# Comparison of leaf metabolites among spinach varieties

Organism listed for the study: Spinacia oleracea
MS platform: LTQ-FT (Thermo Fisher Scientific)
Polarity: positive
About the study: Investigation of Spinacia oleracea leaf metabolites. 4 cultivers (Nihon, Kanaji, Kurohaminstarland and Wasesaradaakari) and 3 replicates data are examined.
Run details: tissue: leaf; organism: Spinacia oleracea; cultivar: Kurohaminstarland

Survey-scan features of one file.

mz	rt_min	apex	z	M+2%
235.180	0.11	3.2e5	-	-
378.035	0.19	4.9e5	-	-
379.038	0.66	6.9e4	-	-
376.038	0.94	5.6e5	-	-
378.035	0.94	5.3e5	1	29
235.180	0.94	3.1e5	-	-
235.181	1.09	2.4e5	-	-
376.039	1.22	4.2e5	1	-
379.038	1.24	6.6e4	-	-
379.038	1.62	6.1e4	-	-
810.399	1.65	6.8e4	-	-
380.032	1.78	1.4e5	-	-
376.039	1.81	3.6e5	1	-
379.038	1.87	6.1e4	-	-
377.041	2.05	7.4e4	-	-
378.035	2.14	5.1e5	1	-
376.038	2.16	3.8e5	-	-
376.038	2.32	5.9e5	-	-
376.038	2.85	6.3e5	-	-
235.180	2.94	3.3e5	-	-
378.035	2.97	5.3e5	1	-
376.039	3.18	3.9e5	-	-
379.038	3.24	6.0e4	-	-
380.032	3.37	1.5e5	-	-
380.032	3.64	1.6e5	-	-
236.184	3.64	6.7e4	-	-
376.038	3.79	6.7e5	1	87
235.180	3.79	3.6e5	-	-
609.264	3.79	7.0e4	1	-
376.039	4.07	4.5e5	-	-
378.035	4.14	4.1e5	-	-
378.035	4.41	6.0e5	-	-
235.180	4.41	3.6e5	1	-
380.032	4.41	1.7e5	1	-
377.042	4.41	1.1e5	-	-
376.039	4.57	3.8e5	-	-
376.039	4.71	3.9e5	1	-
379.038	4.78	7.3e4	-	-
236.184	4.84	6.6e4	-	-
378.035	5.13	5.1e5	1	-
377.041	5.13	9.2e4	-	-
235.181	5.16	2.8e5	1	-
379.038	5.29	7.0e4	-	-
377.041	5.56	9.3e4	-	-
378.035	5.59	5.7e5	-	-
380.032	5.69	1.7e5	1	13
379.038	5.69	8.0e4	1	40
236.184	5.69	6.1e4	-	-
376.039	5.75	4.5e5	-	-
377.042	6.15	2.2e5	-	-
352.244	6.21	6.1e6	-	-
469.322	6.21	3.1e6	-	-
586.401	6.21	2.4e6	1	-
703.480	6.21	1.1e6	-	-
352.241	6.21	8.1e5	-	-
1495.682	6.21	7.4e4	-	-
235.165	6.24	2.9e6	-	-
394.327	6.28	6.0e4	-	-
381.079	6.37	2.0e5	1	-
360.149	6.37	1.9e5	-	-
702.265	6.37	1.3e5	-	-
458.186	6.47	5.3e5	1	-
649.217	6.47	8.9e4	-	-
800.301	6.47	8.7e4	-	-
458.182	6.47	7.7e4	-	-
325.112	6.53	3.5e5	1	-
1027.353	6.55	7.7e4	1	-
343.123	6.55	6.6e4	-	-
685.238	6.58	1.7e5	1	-
325.113	6.61	3.5e5	1	-
235.180	6.61	6.4e4	-	-
543.131	6.68	2.1e5	1	-
287.123	6.68	2.0e5	-	-
522.202	6.68	1.2e5	1	-
629.239	6.68	1.1e5	1	-
723.194	6.71	2.5e5	1	-
702.265	6.71	1.6e5	1	-
381.079	6.74	3.2e5	1	9
1065.310	6.74	6.4e4	1	-
360.150	6.77	2.5e5	1	-
376.038	6.77	1.4e5	1	68
263.016	6.77	1.0e5	-	-
664.115	6.87	3.1e5	-	-
308.091	6.90	2.3e6	1	-
308.089	6.90	4.3e5	-	-
159.113	6.90	4.3e5	-	-
650.206	6.92	1.9e5	1	-
159.112	6.92	7.3e4	-	-
251.069	6.98	6.4e4	-	-
378.035	7.00	9.4e4	1	-
322.113	7.00	6.8e4	-	-
235.180	7.00	6.4e4	-	-
381.079	7.05	1.8e5	-	-
585.105	7.05	8.1e4	-	-
540.191	7.05	6.1e4	-	-
235.180	7.10	6.0e4	-	-
360.149	7.23	1.6e5	-	-
376.038	7.23	1.6e5	1	73
492.174	7.23	6.4e4	-	-
230.990	7.26	1.9e5	-	-
